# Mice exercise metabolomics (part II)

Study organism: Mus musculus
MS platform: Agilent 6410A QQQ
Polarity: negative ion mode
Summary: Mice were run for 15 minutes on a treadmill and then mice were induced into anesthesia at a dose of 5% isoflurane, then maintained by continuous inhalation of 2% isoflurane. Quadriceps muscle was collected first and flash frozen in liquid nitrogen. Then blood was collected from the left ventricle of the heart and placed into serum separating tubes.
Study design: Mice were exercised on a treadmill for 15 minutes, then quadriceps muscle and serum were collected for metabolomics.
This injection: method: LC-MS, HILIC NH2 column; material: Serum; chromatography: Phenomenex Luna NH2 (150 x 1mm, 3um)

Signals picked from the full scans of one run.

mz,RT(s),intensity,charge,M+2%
174.084,104,5.4e3,-,-
203.065,104,5.2e3,-,-
189.047,104,5.0e3,-,-
203.097,104,4.8e3,-,-
271.099,104,4.6e3,-,-
233.064,104,3.8e3,-,-
125.104,104,3.6e3,-,-
301.108,104,3.5e3,-,-
199.104,104,3.1e3,-,-
289.106,104,3.1e3,-,-
209.020,104,3.0e3,-,-
253.032,104,3.0e3,-,-
213.044,104,2.9e3,-,-
187.105,105,6.1e4,1,-
173.089,105,5.1e4,-,-
145.058,105,2.9e4,1,-
131.042,105,2.6e4,1,-
191.064,105,8.7e3,-,-
197.019,105,6.7e3,-,-
177.050,105,6.3e3,-,-
129.096,105,3.6e3,1,-
207.005,105,3.0e3,-,-
143.077,105,3.0e3,-,-
221.077,105,2.8e3,-,-
183.006,105,2.8e3,-,-
161.054,106,1.5e4,1,-
185.053,106,3.8e3,-,-
115.047,106,3.7e3,-,-
155.076,106,3.5e3,-,-
85.037,107,6.2e3,-,-
189.044,107,4.5e3,-,-
152.994,107,3.7e3,-,-
117.027,109,1.6e4,-,-
129.027,110,3.1e4,1,-
188.990,110,1.4e4,-,-
133.020,110,5.2e3,-,-
168.990,110,3.6e3,-,-
165.030,110,3.4e3,-,-
73.037,110,2.8e3,-,-
147.038,111,1.7e4,1,-
194.946,111,3.7e3,-,-
171.075,112,5.7e3,-,-
416.277,114,3.9e3,-,-
449.296,115,3.9e3,-,-
581.378,115,3.0e3,-,-
433.302,116,8.0e3,1,94
313.088,116,7.6e3,1,26
447.280,116,3.2e3,-,-
581.373,116,2.9e3,1,-
239.069,117,1.1e4,1,-
165.048,117,9.1e3,-,-
417.328,117,8.6e3,1,-
223.037,117,7.2e3,1,24
459.316,117,3.4e3,-,-
297.058,117,3.2e3,-,-
186.982,118,1.2e4,-,-
59.021,118,6.9e3,-,-
390.261,118,2.7e3,-,-
437.292,118,2.6e3,1,-
283.273,119,2.1e4,1,5
215.132,119,3.2e3,-,-
243.162,119,2.6e3,-,-
256.245,120,3.6e3,-,-
123.020,121,8.5e3,1,6
201.117,121,4.8e3,-,-
281.257,130,3.3e3,1,-
171.074,131,5.9e3,-,-
173.086,131,5.3e3,-,-
194.945,132,4.0e3,-,-
152.995,134,3.8e3,-,-
221.054,134,3.1e3,-,-
163.048,134,3.0e3,-,-
138.979,135,4.2e4,1,5
171.145,137,4.4e3,-,-
129.098,139,2.6e3,-,-
996.011,141,2.9e4,1,-
274.902,141,3.3e3,-,-
292.902,143,3.6e3,1,-
96.969,143,3.0e3,-,-
112.945,143,2.9e3,-,-
283.272,144,1.8e4,1,-
290.957,144,4.4e3,-,-
198.963,145,6.8e3,1,-
256.244,146,3.4e3,1,-
365.938,146,2.6e3,-,-
288.958,147,3.8e4,1,-
366.934,147,1.2e4,1,16
252.923,147,5.1e3,-,-
118.950,147,4.3e3,-,-
96.967,147,3.6e3,-,-
444.913,147,2.6e3,-,-
287.961,148,9.6e3,-,-
348.920,148,3.4e3,-,-
419.049,148,2.5e3,-,-
200.995,149,4.6e3,-,-
227.209,149,3.3e3,1,-
270.944,150,5.7e3,-,-
258.929,153,3.6e3,-,-
88.995,156,6.6e3,-,-
268.917,156,3.3e3,-,-
